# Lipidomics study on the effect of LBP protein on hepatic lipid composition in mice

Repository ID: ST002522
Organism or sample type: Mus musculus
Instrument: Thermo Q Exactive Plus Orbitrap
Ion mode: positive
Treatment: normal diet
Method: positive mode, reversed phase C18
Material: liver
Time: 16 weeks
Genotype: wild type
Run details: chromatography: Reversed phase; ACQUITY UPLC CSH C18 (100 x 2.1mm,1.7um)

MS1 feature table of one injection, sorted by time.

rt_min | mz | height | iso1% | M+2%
2.09 | 358.260 | 9.4e4 | - | -
2.09 | 208.134 | 8.8e4 | - | -
2.09 | 258.171 | 7.1e4 | - | -
2.12 | 594.380 | 4.5e5 | 33 | -
2.12 | 602.283 | 4.1e5 | - | -
2.12 | 301.547 | 2.9e5 | - | -
2.12 | 496.145 | 2.5e5 | - | -
2.12 | 356.354 | 2.5e5 | - | -
2.12 | 1017.693 | 2.0e5 | - | -
2.12 | 496.421 | 2.0e5 | - | -
2.12 | 874.789 | 1.9e5 | - | -
2.12 | 330.265 | 1.7e5 | - | -
2.12 | 512.418 | 1.7e5 | - | -
2.12 | 600.523 | 1.4e5 | - | -
2.12 | 663.247 | 1.3e5 | - | -
2.12 | 371.281 | 1.2e5 | - | -
2.12 | 660.254 | 1.2e5 | - | -
2.12 | 722.288 | 1.1e5 | - | -
2.12 | 459.250 | 1.1e5 | - | -
2.12 | 427.078 | 9.9e4 | - | -
2.12 | 278.221 | 9.5e4 | - | -
2.12 | 385.296 | 7.9e4 | - | -
2.14 | 555.391 | 4.6e5 | 30 | -
2.14 | 478.331 | 2.8e5 | - | -
2.14 | 576.283 | 2.6e5 | - | -
2.14 | 606.311 | 2.3e5 | - | -
2.14 | 949.630 | 2.2e5 | - | -
2.14 | 971.611 | 1.9e5 | 63 | -
2.14 | 528.324 | 1.6e5 | - | -
2.14 | 502.412 | 1.6e5 | - | -
2.14 | 249.222 | 1.1e5 | - | -
2.14 | 299.187 | 9.2e4 | - | -
2.14 | 313.202 | 7.9e4 | - | -
2.16 | 426.359 | 3.3e5 | 34 | -
2.16 | 685.208 | 2.6e5 | - | -
2.16 | 436.284 | 1.6e5 | - | -
2.16 | 526.308 | 1.6e5 | - | -
2.16 | 993.594 | 1.4e5 | - | -
2.16 | 228.233 | 1.2e5 | - | -
2.16 | 343.249 | 9.6e4 | - | -
2.16 | 300.218 | 6.8e4 | - | -
2.18 | 498.259 | 4.9e5 | 21 | -
2.18 | 612.328 | 2.8e5 | - | -
2.18 | 538.248 | 2.0e5 | - | -
2.18 | 424.365 | 1.4e5 | - | -
2.18 | 873.733 | 1.2e5 | - | -
2.18 | 202.108 | 1.2e5 | - | -
2.18 | 314.279 | 1.0e5 | - | -
2.18 | 550.449 | 9.2e4 | - | -
2.18 | 490.820 | 8.7e4 | - | -
2.18 | 880.750 | 8.2e4 | - | -
2.18 | 381.081 | 6.3e4 | - | -
2.20 | 242.285 | 5.1e5 | 22 | -
2.20 | 252.205 | 9.8e4 | - | -
2.23 | 336.327 | 2.7e5 | - | -
2.23 | 492.251 | 2.2e5 | - | -
2.23 | 399.396 | 1.4e5 | - | -
2.23 | 570.460 | 1.3e5 | - | -
2.23 | 326.307 | 1.2e5 | - | -
2.23 | 473.374 | 7.2e4 | - | -
2.23 | 253.145 | 6.9e4 | - | -
2.25 | 376.320 | 4.6e5 | - | -
2.25 | 254.249 | 1.5e5 | - | -
2.25 | 348.289 | 1.1e5 | - | -
2.25 | 308.296 | 1.0e5 | - | -
2.25 | 415.391 | 9.7e4 | - | -
2.25 | 408.289 | 7.0e4 | - | -
2.25 | 408.370 | 6.9e4 | - | -
2.27 | 341.307 | 7.3e5 | 18 | -
2.27 | 374.304 | 5.9e5 | 27 | -
2.27 | 646.396 | 4.0e5 | 38 | -
2.27 | 390.278 | 2.5e5 | - | -
2.27 | 392.294 | 1.9e5 | - | -
2.27 | 707.273 | 1.5e5 | - | -
2.27 | 618.365 | 1.4e5 | - | -
2.27 | 392.315 | 1.4e5 | - | -
2.27 | 565.317 | 1.3e5 | - | -
2.27 | 614.487 | 8.4e4 | - | -
2.27 | 411.371 | 8.3e4 | - | -
2.29 | 502.293 | 8.1e5 | 31 | -
2.29 | 352.322 | 8.0e5 | 25 | -
2.29 | 548.374 | 5.4e5 | 31 | -
2.29 | 645.303 | 5.3e5 | 29 | -
2.29 | 524.275 | 3.1e5 | 22 | -
2.29 | 639.289 | 2.6e5 | 32 | -
2.29 | 564.264 | 1.2e5 | - | -
2.29 | 396.360 | 1.1e5 | - | -
2.29 | 518.265 | 9.8e4 | - | -
2.29 | 540.369 | 6.9e4 | - | -
2.29 | 432.240 | 6.4e4 | - | -
2.29 | 462.300 | 6.3e4 | - | -
2.29 | 723.246 | 6.1e4 | - | -
2.29 | 310.211 | 5.7e4 | - | -
2.32 | 397.381 | 1.5e5 | - | -
2.32 | 586.246 | 1.2e5 | - | -
2.32 | 713.290 | 1.1e5 | - | -
2.32 | 600.354 | 1.1e5 | - | -
2.32 | 439.428 | 7.3e4 | - | -
2.32 | 453.443 | 7.0e4 | - | -
2.34 | 364.123 | 1.1e5 | - | -
